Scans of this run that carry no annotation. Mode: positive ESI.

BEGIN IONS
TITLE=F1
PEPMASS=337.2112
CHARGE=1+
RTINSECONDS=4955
319.3846 100
179.0983 13
221.0966 12
279.2783 12
183.2292 6
260.3024 6
309.3195 5
305.2909 5
275.3337 4
235.2010 3
END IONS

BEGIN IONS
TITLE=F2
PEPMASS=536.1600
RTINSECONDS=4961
519.2222 100
503.2444 34
281.1225 21
477.0449 6
517.7147 5
476.1546 4
418.0092 3
END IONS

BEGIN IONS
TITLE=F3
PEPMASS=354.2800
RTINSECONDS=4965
103.1149 100
175.1363 67
337.3541 39
118.1555 32
294.1842 5
267.0291 3
175.9856 3
END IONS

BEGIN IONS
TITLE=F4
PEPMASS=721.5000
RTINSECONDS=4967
184.0733 100
185.0764 6
595.3400 5
146.9807 3
464.3157 3
265.7587 2
289.9310 2
397.2789 2
430.3994 2
352.3713 2
END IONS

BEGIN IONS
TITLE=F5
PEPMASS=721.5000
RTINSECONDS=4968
703.8063 100
704.8669 52
702.9496 44
663.5608 37
184.1635 35
636.3197 33
661.8265 33
685.8358 29
597.8098 20
623.8187 19
END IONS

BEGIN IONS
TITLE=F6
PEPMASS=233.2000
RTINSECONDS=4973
173.1498 100
176.1529 45
216.1711 44
215.2561 38
218.1975 28
177.0650 22
175.1920 20
173.9541 14
121.1162 10
217.0440 7
END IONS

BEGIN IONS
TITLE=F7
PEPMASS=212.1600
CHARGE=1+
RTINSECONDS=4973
194.1536 100
140.1811 67
195.0711 36
170.2138 22
112.1167 8
140.8930 6
128.1112 5
166.1686 4
108.9265 3
118.1587 3
END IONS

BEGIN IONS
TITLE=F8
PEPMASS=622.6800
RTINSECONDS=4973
323.3307 100
267.2682 93
604.6915 21
300.3257 21
296.3304 19
352.3928 17
356.3883 16
310.3081 10
366.3775 10
604.6135 10
END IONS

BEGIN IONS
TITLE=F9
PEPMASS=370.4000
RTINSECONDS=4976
353.3386 100
329.2096 62
285.1783 44
310.3595 36
312.2827 34
311.2195 28
327.6973 25
244.3010 20
195.1180 15
227.2026 15
END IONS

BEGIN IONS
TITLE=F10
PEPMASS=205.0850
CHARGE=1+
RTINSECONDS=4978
163.1552 100
147.0491 37
188.0023 24
178.0706 19
198.1826 19
154.8187 17
159.1195 10
170.1740 4
193.8500 3
END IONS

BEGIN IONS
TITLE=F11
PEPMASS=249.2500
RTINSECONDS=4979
132.1518 100
118.1443 31
END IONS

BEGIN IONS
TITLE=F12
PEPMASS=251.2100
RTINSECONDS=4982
154.1721 100
233.2776 33
234.2903 20
124.1532 17
191.1833 15
139.1460 15
153.1738 9
180.2106 9
175.1512 7
138.1534 5
END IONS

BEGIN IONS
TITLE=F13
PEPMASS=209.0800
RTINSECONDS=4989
191.1215 100
149.0704 66
167.1544 38
152.1714 26
153.1127 8
168.1977 3
END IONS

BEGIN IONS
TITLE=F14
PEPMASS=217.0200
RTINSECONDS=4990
157.1079 100
158.0454 68
175.1935 58
176.1305 42
155.1627 41
147.1399 14
174.1905 12
183.2329 11
161.8804 7
172.1349 7
END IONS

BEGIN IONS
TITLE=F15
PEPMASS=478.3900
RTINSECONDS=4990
419.8530 100
322.9149 32
360.8391 25
304.9045 12
102.1279 8
418.8568 6
478.3884 5
167.9934 5
109.1013 3
95.0855 3
END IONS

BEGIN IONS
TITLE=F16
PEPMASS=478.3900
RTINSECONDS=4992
460.5384 100
461.4729 56
418.4819 32
420.3220 29
419.4209 26
393.2754 23
435.7311 13
443.5017 12
362.2093 11
394.1872 11
END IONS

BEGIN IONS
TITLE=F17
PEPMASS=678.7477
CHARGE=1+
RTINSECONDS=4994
661.0672 100
661.7999 82
323.3727 19
662.6374 15
593.0493 6
620.7149 5
594.1732 4
619.6978 4
648.8941 4
635.2438 4
END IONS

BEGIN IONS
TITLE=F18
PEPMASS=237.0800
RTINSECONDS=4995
195.0360 100
116.9681 35
237.0831 11
134.9786 4
END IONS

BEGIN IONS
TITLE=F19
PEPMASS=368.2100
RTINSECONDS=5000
308.2340 100
351.3771 99
310.3730 37
283.3241 31
349.6563 30
309.3304 24
332.3151 22
326.1615 19
176.1809 13
183.1288 13
END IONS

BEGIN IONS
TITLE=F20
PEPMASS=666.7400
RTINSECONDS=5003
666.7408 100
353.3975 34
352.3940 28
647.7268 24
648.7304 8
354.4005 5
357.3924 4
356.3890 3
339.3830 2
END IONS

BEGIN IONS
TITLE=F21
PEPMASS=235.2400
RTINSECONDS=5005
138.1613 100
217.2417 80
193.1401 73
132.1602 40
218.1733 27
138.9937 12
112.9112 8
207.2520 4
189.7778 4
219.9409 4
END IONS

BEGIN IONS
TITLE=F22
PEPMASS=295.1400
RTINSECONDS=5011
238.2997 100
277.2271 73
278.3273 58
196.2478 45
140.1568 19
237.2647 16
235.2964 11
253.2189 8
138.1558 7
267.2677 7
END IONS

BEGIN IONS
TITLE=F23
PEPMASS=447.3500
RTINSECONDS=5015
149.0233 100
235.1420 19
361.0244 16
429.4136 11
95.0854 10
110.8591 7
227.0423 7
363.9709 6
284.2030 6
227.9502 6
END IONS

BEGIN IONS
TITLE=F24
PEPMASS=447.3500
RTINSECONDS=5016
289.2168 100
141.1377 73
429.4123 48
431.2500 36
307.2474 35
389.2662 16
387.4131 11
149.1534 9
235.2192 8
343.1915 5
END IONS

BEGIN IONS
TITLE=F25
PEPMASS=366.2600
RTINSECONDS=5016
154.1205 100
348.2214 33
109.1010 30
98.0805 20
330.7120 20
117.0527 20
232.7753 19
199.2103 19
357.3294 18
END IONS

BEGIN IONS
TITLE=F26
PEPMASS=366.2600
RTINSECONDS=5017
348.3404 100
349.3820 55
324.2989 22
308.3551 18
306.3487 17
322.2705 15
323.1394 14
307.3481 14
281.8650 13
342.3301 12
END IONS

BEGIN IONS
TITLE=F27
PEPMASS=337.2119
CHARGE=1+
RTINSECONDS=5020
319.3287 100
277.2556 27
320.3453 19
301.3485 13
295.1254 13
293.3306 11
278.2741 10
279.3222 9
253.0525 7
237.2661 7
END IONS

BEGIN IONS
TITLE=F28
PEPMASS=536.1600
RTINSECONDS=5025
299.0620 100
476.8706 75
415.0368 54
281.0513 54
149.0450 39
417.8574 31
359.0288 15
167.0555 14
344.9768 12
503.1073 11
END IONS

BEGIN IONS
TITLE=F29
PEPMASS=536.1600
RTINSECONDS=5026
519.2197 100
503.2632 36
281.0917 18
517.8150 7
477.0460 5
519.8954 3
476.1046 3
478.1417 2
527.2866 2
502.4356 2
END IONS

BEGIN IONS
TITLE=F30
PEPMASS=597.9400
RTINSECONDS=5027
580.6447 100
581.6611 69
579.6187 68
538.2108 41
539.6602 35
540.6080 33
513.3291 32
537.4331 30
353.4035 14
536.7457 13
END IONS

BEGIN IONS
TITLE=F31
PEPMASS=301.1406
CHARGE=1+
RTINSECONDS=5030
283.3391 100
245.2888 43
257.1945 37
163.1955 19
216.2252 17
151.1811 17
274.1260 16
189.0194 15
223.8820 12
241.2931 12
END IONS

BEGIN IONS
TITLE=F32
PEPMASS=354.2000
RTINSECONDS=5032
103.1329 100
175.1804 68
337.3967 42
END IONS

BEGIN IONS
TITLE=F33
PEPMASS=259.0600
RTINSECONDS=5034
162.1833 100
199.1706 54
198.2439 41
217.0426 23
163.1339 15
144.9258 10
159.0193 8
231.2906 8
124.0685 7
213.1043 6
END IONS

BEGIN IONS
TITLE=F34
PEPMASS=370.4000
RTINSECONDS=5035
329.2347 100
312.2605 67
310.2536 67
313.3114 39
311.1499 33
314.2468 32
335.4160 31
227.1351 30
296.3117 30
185.2132 27
END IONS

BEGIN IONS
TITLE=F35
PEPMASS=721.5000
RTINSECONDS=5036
184.0734 100
597.4882 4
595.3306 4
185.0769 4
216.0815 3
523.4097 3
469.1887 3
702.7159 3
173.1913 2
537.8510 2
END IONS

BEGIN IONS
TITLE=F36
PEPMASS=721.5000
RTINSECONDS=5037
703.8546 100
704.8109 48
702.8484 44
184.1405 40
595.4589 37
597.7201 24
636.2930 23
660.9929 18
663.5211 18
661.7400 17
END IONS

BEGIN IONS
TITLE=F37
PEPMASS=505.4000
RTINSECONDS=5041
487.5627 100
497.0845 23
445.4679 22
419.9605 17
447.5262 15
488.4003 14
420.7472 12
449.6534 11
283.2602 11
444.7105 10
END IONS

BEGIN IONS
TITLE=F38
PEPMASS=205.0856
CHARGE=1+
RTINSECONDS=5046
149.1747 100
163.1362 83
164.1178 14
177.2076 11
103.1063 9
121.1578 8
187.2065 8
135.1732 7
188.2188 5
159.1250 4
END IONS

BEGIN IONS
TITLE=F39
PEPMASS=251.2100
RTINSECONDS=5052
154.1801 100
233.2907 39
194.2410 27
179.2246 25
191.2310 17
193.2369 11
180.2346 9
155.0139 5
175.1682 4
138.1475 4
END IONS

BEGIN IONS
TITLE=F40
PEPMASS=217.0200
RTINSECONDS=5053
157.0133 100
176.1903 64
157.9831 42
173.1630 38
175.2228 21
114.1224 16
143.1325 13
198.2010 10
161.1993 8
122.8933 8
END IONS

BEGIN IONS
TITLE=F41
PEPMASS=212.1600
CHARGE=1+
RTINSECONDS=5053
154.1913 100
140.1634 66
126.0607 53
152.1581 20
156.1057 9
141.0578 6
127.1405 3
END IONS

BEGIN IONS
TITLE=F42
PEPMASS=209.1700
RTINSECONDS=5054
191.1341 100
149.0713 87
167.1080 34
152.1397 32
192.1343 15
190.1863 8
152.9989 6
167.9649 6
149.9652 4
165.1586 4
END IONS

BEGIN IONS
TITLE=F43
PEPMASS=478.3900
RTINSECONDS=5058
419.8528 100
322.9145 30
360.8394 29
304.9042 15
418.8572 9
102.1280 7
123.1169 4
167.9939 3
109.1012 3
437.8625 3
END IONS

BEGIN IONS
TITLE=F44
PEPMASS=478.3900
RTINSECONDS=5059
460.5321 100
461.4870 83
459.8873 53
393.3066 35
418.9343 31
420.1941 22
394.1405 21
443.4323 18
436.6563 17
357.3549 16
END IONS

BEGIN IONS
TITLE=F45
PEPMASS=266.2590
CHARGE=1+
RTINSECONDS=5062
180.2297 100
167.2088 62
248.3076 16
208.2352 15
249.2458 13
180.9141 12
168.0642 9
209.9641 7
224.2151 4
138.0972 3
END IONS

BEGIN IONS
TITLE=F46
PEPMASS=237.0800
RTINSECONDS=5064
195.0361 100
116.9681 36
237.0831 12
134.9786 4
END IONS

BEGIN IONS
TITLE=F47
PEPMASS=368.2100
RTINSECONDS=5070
308.3640 100
310.1945 53
311.2908 42
269.3341 34
352.1341 27
333.4018 24
279.3354 23
139.0012 18
200.1328 16
188.2288 13
END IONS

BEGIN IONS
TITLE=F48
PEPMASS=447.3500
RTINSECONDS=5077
289.2641 100
141.1070 65
431.2567 45
307.3378 35
429.4878 33
430.4411 16
389.4164 9
288.0627 8
235.2741 8
363.2491 6
END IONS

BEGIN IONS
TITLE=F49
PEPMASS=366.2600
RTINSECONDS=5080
348.3909 100
349.3359 35
306.2636 32
154.1900 23
330.3628 21
322.3663 15
309.3167 15
321.3965 10
324.3120 9
304.3735 8
END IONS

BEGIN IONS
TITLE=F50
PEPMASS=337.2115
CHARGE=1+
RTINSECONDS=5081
280.2621 100
179.2309 83
279.2267 71
262.0552 62
278.2354 59
281.1102 39
154.0166 36
223.7930 30
210.1461 25
180.0430 23
END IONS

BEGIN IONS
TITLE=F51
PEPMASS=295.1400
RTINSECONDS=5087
238.2667 100
277.2745 62
278.3414 40
196.2511 37
180.1786 35
181.2172 22
237.1986 16
138.1501 11
235.2376 8
263.2780 5
END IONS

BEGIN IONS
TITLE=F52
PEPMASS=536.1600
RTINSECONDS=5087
299.0620 100
281.0514 52
149.0450 51
417.8575 50
415.0370 33
476.8702 29
344.9767 27
167.0555 19
359.0289 15
320.9194 14
END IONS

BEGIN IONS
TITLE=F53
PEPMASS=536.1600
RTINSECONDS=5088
519.2958 100
503.3099 35
281.2531 18
517.7460 7
477.0287 6
475.8269 3
418.1157 2
END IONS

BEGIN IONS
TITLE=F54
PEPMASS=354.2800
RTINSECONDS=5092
103.1235 100
175.1848 64
337.3307 41
336.4135 16
174.1460 3
294.3094 3
295.2658 2
END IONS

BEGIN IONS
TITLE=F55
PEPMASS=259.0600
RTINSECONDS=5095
199.2091 100
241.2103 78
242.1924 64
202.2458 47
229.2353 37
217.1922 29
240.2479 24
200.2171 22
157.1712 19
201.2451 11
END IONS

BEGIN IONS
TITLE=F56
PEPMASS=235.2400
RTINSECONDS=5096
138.0933 100
193.1859 87
178.1897 81
217.2475 54
175.1541 42
132.1407 29
152.9699 28
136.1441 24
176.1587 18
179.1997 14
END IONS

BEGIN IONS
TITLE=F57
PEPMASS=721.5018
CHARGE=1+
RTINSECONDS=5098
184.0733 100
185.0766 5
595.3336 4
287.0459 3
702.3581 2
289.1363 2
421.3058 2
138.8609 2
90.9882 2
703.7109 2
END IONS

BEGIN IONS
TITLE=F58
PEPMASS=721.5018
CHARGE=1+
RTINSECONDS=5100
703.3093 100
704.0326 62
661.5969 42
704.9098 41
184.1324 32
636.3864 27
595.5869 27
597.6017 25
677.2957 23
662.5875 22
END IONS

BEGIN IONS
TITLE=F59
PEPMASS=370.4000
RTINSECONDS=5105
353.3945 100
329.3112 26
285.3486 25
310.3503 21
311.7268 16
325.6523 15
295.3130 13
286.3126 11
194.8922 10
289.1668 9
END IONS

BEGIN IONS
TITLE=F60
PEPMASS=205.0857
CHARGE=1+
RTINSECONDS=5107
149.0466 100
187.2077 41
188.1609 22
121.1430 21
175.1974 11
148.1817 7
177.9239 4
133.0683 3
164.1158 3
171.0737 2
END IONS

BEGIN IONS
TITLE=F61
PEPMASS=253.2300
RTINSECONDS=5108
235.2704 100
196.2454 91
236.2550 66
138.1841 39
154.1968 23
195.2366 15
211.1905 13
182.1045 10
197.1244 8
193.2032 5
END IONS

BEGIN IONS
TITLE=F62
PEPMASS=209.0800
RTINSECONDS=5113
191.1637 100
149.1614 84
167.1660 36
152.1099 29
152.9822 11
151.1714 9
165.1955 9
111.1258 4
168.1516 4
163.1101 4
END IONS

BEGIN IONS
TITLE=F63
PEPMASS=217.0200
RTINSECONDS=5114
199.2029 100
176.1067 96
158.1124 67
200.2196 37
173.2123 36
156.1179 33
155.0052 29
175.2114 29
189.0523 25
174.1851 23
END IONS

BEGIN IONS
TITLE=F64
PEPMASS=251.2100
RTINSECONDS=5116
154.1594 100
233.2347 34
194.2042 27
191.1365 19
234.2649 17
153.1884 12
124.1656 11
139.1017 10
180.2043 8
138.1813 8
END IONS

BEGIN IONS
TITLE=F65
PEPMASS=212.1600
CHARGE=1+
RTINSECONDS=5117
155.1955 100
154.1888 88
140.1689 72
194.2256 54
153.1838 43
139.1736 27
138.0862 19
170.2150 17
124.1236 11
100.1383 10
END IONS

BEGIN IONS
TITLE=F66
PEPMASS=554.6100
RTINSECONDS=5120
554.6149 100
297.3348 37
296.3313 26
535.6006 18
536.6036 6
298.3382 4
301.3297 4
300.3264 3
END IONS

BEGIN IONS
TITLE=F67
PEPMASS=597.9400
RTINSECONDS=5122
579.8011 100
581.6876 94
580.6310 84
513.2571 71
540.3781 32
537.6107 27
539.5018 22
481.7080 21
541.4755 20
553.6989 18
END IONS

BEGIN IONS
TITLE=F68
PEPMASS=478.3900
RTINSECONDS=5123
419.8525 100
322.9147 32
360.8387 28
304.9043 13
102.1279 7
418.8564 7
167.9931 4
437.8620 3
107.9663 3
436.8570 3
END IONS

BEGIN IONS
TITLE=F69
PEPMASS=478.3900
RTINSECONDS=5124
460.5310 100
461.4733 54
420.4285 37
393.2321 26
419.4639 21
442.5432 16
450.5426 14
360.9904 13
417.7537 13
443.4182 12
END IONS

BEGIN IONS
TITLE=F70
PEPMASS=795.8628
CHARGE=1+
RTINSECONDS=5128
664.7321 100
132.1382 17
352.3934 16
646.7201 7
184.0732 2
END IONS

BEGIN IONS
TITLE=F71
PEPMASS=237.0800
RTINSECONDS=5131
195.0361 100
116.9681 36
237.0831 12
134.9786 4
END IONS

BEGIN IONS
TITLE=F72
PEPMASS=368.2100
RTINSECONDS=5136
132.1674 100
350.3991 18
351.3959 9
310.2010 5
308.3134 4
132.8488 4
326.3270 3
311.2927 3
283.2133 2
END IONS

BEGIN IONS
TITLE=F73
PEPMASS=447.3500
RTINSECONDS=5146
289.2112 100
141.1233 64
431.2482 49
307.3473 26
429.4961 25
99.1159 11
149.0267 8
287.9532 8
389.3925 8
235.2274 7
END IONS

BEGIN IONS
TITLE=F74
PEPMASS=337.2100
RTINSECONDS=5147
319.3721 100
277.2122 23
320.3897 19
279.3155 14
280.3152 12
193.1848 7
263.1885 6
293.3275 6
265.2786 6
97.1267 6
END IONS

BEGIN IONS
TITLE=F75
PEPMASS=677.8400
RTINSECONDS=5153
184.0733 100
321.3158 63
133.0863 61
322.3177 53
348.7900 41
596.1503 39
482.0874 36
357.1492 36
318.3621 34
612.7390 33
END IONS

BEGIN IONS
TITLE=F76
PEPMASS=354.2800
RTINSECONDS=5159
103.1208 100
175.1627 73
337.3365 44
118.1430 33
296.3322 2
END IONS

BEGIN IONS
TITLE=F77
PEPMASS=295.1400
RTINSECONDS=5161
207.1671 100
198.1935 93
253.2591 71
279.1259 58
198.9062 44
284.9268 41
279.7625 34
175.2179 32
210.0154 28
224.7624 27
END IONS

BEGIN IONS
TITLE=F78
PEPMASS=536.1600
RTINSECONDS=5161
299.0620 100
476.8704 63
415.0367 53
281.0514 52
149.0450 36
417.8575 29
359.0288 15
167.0555 14
344.9765 12
320.9194 11
END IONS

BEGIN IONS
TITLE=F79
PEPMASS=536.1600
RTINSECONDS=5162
519.2864 100
503.3334 29
281.2041 18
517.7626 6
477.1792 5
520.2008 4
476.1273 3
418.1428 2
END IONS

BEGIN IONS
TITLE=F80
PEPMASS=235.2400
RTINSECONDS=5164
138.1614 100
193.0692 67
217.2074 57
175.2135 45
153.1623 38
136.1758 26
218.1224 16
191.9040 12
174.1033 12
193.9431 11
END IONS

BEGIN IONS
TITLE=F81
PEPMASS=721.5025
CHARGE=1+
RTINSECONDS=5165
184.0734 100
721.4930 11
185.0771 6
469.1965 4
698.5231 3
335.8052 2
160.9386 2
598.1976 2
208.0611 2
218.8218 2
END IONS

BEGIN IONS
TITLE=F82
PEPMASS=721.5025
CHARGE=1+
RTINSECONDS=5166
703.8864 100
702.8682 40
184.1436 40
704.8285 38
636.3791 35
595.6165 30
663.3754 26
661.6503 25
662.4313 19
660.7511 13
END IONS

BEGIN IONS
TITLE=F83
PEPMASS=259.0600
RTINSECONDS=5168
162.1999 100
241.2759 71
185.1514 62
217.1649 49
198.2270 40
202.2516 22
200.2274 17
216.1166 8
111.1316 7
213.1772 6
END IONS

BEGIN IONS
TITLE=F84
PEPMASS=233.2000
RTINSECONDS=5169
173.1246 100
217.9493 55
215.2639 35
175.1338 29
173.9965 27
121.0798 11
136.0560 8
135.1257 8
151.1539 6
97.0466 6
END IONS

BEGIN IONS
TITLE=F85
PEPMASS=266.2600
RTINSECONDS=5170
167.2003 100
249.2912 28
113.1313 16
168.1612 14
206.2508 13
127.1324 9
138.1341 5
207.1151 4
192.1149 3
191.1856 3
END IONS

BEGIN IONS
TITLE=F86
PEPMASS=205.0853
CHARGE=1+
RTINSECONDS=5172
162.9875 100
149.0116 44
164.2064 11
145.9719 4
109.8761 3
121.9265 3
131.0604 2
167.2153 2
61.9761 2
56.9275 2
END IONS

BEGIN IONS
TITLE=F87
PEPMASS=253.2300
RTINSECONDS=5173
235.2927 100
236.2605 58
180.2341 53
138.1113 50
211.0196 28
195.1692 13
193.1042 9
113.1011 7
155.1283 6
234.2383 2
END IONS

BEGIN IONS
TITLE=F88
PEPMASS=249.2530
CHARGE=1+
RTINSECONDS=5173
132.1180 100
END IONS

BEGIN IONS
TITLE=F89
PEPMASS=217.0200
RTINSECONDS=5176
199.1425 100
158.2024 87
176.2039 68
200.0288 67
183.1304 22
121.1627 21
86.9333 16
171.1546 9
58.0857 8
161.1880 7
END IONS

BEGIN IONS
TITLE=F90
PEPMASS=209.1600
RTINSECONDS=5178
191.1146 100
149.1117 81
167.1447 41
192.1101 15
167.9880 6
166.1886 5
152.9220 4
110.1489 3
END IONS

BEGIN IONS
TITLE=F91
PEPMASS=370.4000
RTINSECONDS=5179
353.3509 100
285.2035 76
329.2123 68
328.3831 35
311.2689 35
312.3055 21
286.0453 20
283.3508 18
282.3433 15
317.3146 13
END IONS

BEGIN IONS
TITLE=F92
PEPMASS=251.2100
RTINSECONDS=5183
154.2030 100
233.2273 39
191.2060 21
179.2235 21
234.2491 16
193.2174 10
155.0738 6
205.2043 5
117.1190 5
215.2691 5
END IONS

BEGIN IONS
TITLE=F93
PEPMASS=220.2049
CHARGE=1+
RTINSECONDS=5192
203.1436 100
160.2000 92
202.2152 57
164.1585 54
178.2213 28
163.2008 21
106.9889 16
179.1228 15
177.1660 13
204.1727 10
END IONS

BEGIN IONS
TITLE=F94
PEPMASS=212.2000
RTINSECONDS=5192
140.1817 100
194.2338 74
170.1479 38
97.1336 22
141.1522 16
138.1742 15
150.0776 11
166.0830 11
184.1560 10
156.1543 9
END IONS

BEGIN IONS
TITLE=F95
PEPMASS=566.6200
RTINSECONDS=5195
549.6530 100
548.7146 97
482.3404 17
506.4735 16
481.3186 14
509.4507 14
507.4391 11
520.7661 11
530.6316 10
531.4997 9
END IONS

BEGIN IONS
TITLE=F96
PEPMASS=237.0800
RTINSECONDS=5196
195.0360 100
116.9681 35
237.0830 11
134.9786 4
END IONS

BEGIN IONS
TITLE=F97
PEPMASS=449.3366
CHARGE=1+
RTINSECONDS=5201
432.4253 100
391.4471 86
364.2888 36
433.2308 32
413.4117 27
343.3627 26
349.3758 25
333.2259 24
367.3074 22
291.3585 19
END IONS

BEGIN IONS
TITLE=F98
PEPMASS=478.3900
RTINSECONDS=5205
419.8528 100
322.9146 32
360.8387 28
304.9040 14
102.1281 8
418.8568 4
167.9935 4
107.9668 4
263.9007 3
437.8651 3
END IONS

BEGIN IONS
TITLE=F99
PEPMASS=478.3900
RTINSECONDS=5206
460.5178 100
461.4896 49
393.1774 28
420.2368 23
419.1961 21
421.3430 13
442.4071 13
394.2330 12
418.4302 11
434.4544 10
END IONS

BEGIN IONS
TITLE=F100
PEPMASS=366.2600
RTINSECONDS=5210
348.3171 100
349.4072 53
324.1809 35
309.2091 33
294.2793 24
307.3842 24
330.3270 21
308.2603 20
282.2379 17
338.4027 15
END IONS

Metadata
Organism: Homo sapiens
Instrument: LTQ Orbitrap Velos
Run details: material: primary human airway epithelial cells; time: 12 h; method: lipidomics LC-MS/MS positive mode, HSS T3 column, LTQ Orbitrap Velos; treatment: icMERS-CoV infection
Project: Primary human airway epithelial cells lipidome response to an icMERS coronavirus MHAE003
